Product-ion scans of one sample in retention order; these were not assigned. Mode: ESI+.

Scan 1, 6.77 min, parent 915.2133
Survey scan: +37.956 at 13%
204.094:27 308.103:100 405.026:3 407.187:3 511.204:3 712.141:5

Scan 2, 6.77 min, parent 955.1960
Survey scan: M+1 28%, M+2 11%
348.084:100 752.107:3

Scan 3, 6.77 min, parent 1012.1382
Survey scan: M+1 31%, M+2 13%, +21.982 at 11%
186.083:4 204.092:100 348.084:16 405.023:5 608.118:29 809.050:83

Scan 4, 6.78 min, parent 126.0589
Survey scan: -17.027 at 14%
41.038:36 43.020:36 53.040:36 54.033:18 56.053:18 68.052:36 69.034:18 70.067:36 84.046:72 96.052:100

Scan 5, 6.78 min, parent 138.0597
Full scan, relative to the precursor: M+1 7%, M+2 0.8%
41.041:23 42.035:17 43.020:6 67.043:6 68.051:22 69.035:20 78.035:13 82.066:8 96.047:100

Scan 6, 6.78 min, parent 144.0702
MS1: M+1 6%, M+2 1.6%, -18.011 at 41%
43.019:44 44.013:55 53.043:33 55.020:100 56.050:44 68.049:33 69.034:98 70.029:44 71.051:55 96.047:81

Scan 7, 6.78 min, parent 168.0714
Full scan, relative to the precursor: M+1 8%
43.018:9 53.041:4 69.035:7 81.034:5 96.048:100 138.060:15

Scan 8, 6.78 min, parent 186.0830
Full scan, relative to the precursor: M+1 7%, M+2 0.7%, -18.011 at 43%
69.035:26 80.051:20 81.035:26 84.046:26 96.047:100 97.030:24 98.064:33 126.058:34 138.060:87 144.070:38

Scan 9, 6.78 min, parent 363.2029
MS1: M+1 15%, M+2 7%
60.045:19 84.047:28 96.048:66 97.028:14 98.061:16 126.060:36 129.106:20 138.060:100 144.070:31 234.150:15

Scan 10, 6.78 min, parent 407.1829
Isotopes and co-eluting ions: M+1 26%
84.047:10 96.045:4 98.064:4 126.060:61 138.060:100 144.070:20 168.070:32 186.081:24 204.096:34

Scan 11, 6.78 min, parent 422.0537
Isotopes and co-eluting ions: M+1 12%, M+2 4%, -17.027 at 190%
97.031:100

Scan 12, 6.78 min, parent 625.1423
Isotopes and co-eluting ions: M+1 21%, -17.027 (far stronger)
97.030:8 138.060:7 168.070:8 186.081:15 204.094:100 405.026:10

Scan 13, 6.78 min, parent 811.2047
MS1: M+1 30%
138.061:6 168.070:8 186.083:15 204.092:100 405.024:7 407.182:5

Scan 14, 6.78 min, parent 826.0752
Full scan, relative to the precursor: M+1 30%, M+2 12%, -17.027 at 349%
97.031:13 204.094:5 274.983:3 292.994:3 307.048:4 405.024:70 484.995:22 501.046:4 809.047:100

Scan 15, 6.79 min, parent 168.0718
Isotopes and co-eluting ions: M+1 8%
41.041:3 43.018:7 53.041:3 68.051:9 69.034:7 80.051:3 81.036:4 82.068:3 96.048:100 138.058:16

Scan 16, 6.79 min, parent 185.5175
68.051:21 81.035:27 84.047:26 96.047:100 97.033:29 98.061:29 109.032:23 126.058:32 138.058:88 144.070:26

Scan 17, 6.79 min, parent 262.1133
84.051:100 86.099:100 96.048:100 98.065:75 130.055:75 138.060:75 142.036:75 144.068:75 170.049:100 184.971:100

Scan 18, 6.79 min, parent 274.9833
85.042:50 98.979:50 100.063:50 108.051:50 120.092:50 145.065:50 153.067:100 154.166:50 155.030:100 156.992:50

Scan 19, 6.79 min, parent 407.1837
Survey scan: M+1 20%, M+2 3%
84.046:11 96.047:5 98.061:3 126.060:60 138.060:100 144.070:25 168.072:21 186.081:29 204.094:32

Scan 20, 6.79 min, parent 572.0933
84.044:14 96.048:4 97.031:18 98.065:6 126.060:34 138.060:100 144.070:27 168.074:33 186.079:18 204.094:33

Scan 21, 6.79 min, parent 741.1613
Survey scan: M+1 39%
126.054:4 137.130:4 138.060:15 144.075:7 168.072:7 186.089:11 204.092:100 292.342:7 405.026:11 597.759:7

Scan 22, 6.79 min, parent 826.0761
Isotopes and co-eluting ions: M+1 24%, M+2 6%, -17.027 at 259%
97.030:15 274.980:6 292.994:5 307.046:6 405.026:100 484.992:26 501.033:4 711.073:3 809.051:99

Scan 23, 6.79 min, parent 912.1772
97.030:16 177.002:8 292.996:16 307.046:16 405.021:100 484.995:31 501.052:16 508.967:16 637.199:16 809.051:90

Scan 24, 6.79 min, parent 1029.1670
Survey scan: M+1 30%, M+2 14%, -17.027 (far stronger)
168.068:3 186.087:4 204.096:68 405.021:5 608.115:48 809.043:100 1012.129:16

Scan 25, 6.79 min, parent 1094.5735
168.074:8 204.094:23 348.086:8 454.017:8 537.977:8 608.105:25 653.134:8 809.051:54 1012.133:23 1094.575:100

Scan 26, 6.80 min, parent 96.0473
41.041:100 42.036:10 44.025:10 48.022:21 51.024:10 54.036:10 68.053:41 69.035:21 78.035:21 96.044:41

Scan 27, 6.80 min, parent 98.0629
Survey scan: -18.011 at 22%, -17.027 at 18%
40.022:14 41.929:7 42.035:100 43.031:14 44.012:14 53.041:27 54.037:34 56.967:14 81.045:27 98.067:14

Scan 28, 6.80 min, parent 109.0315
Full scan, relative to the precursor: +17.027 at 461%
41.013:29 53.041:100 55.017:33 66.061:33 67.047:33 71.918:67 81.032:33 88.046:33 97.945:33 99.049:33

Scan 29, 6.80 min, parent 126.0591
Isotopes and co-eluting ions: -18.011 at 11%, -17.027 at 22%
41.041:20 42.036:20 53.040:40 56.050:40 68.049:40 70.065:40 80.047:60 83.038:40 84.049:40 96.047:100

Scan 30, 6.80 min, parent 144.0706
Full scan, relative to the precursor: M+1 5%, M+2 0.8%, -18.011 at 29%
43.018:23 44.052:29 53.039:29 55.020:68 69.035:100 70.068:23 71.051:23 72.047:34 80.054:23 81.039:23

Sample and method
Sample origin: Homo sapiens
Acquired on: ABI Sciex 6600 TripleTOF
Genotype: wild type
Material: breast cancer cells
Strain: MCF-7
Run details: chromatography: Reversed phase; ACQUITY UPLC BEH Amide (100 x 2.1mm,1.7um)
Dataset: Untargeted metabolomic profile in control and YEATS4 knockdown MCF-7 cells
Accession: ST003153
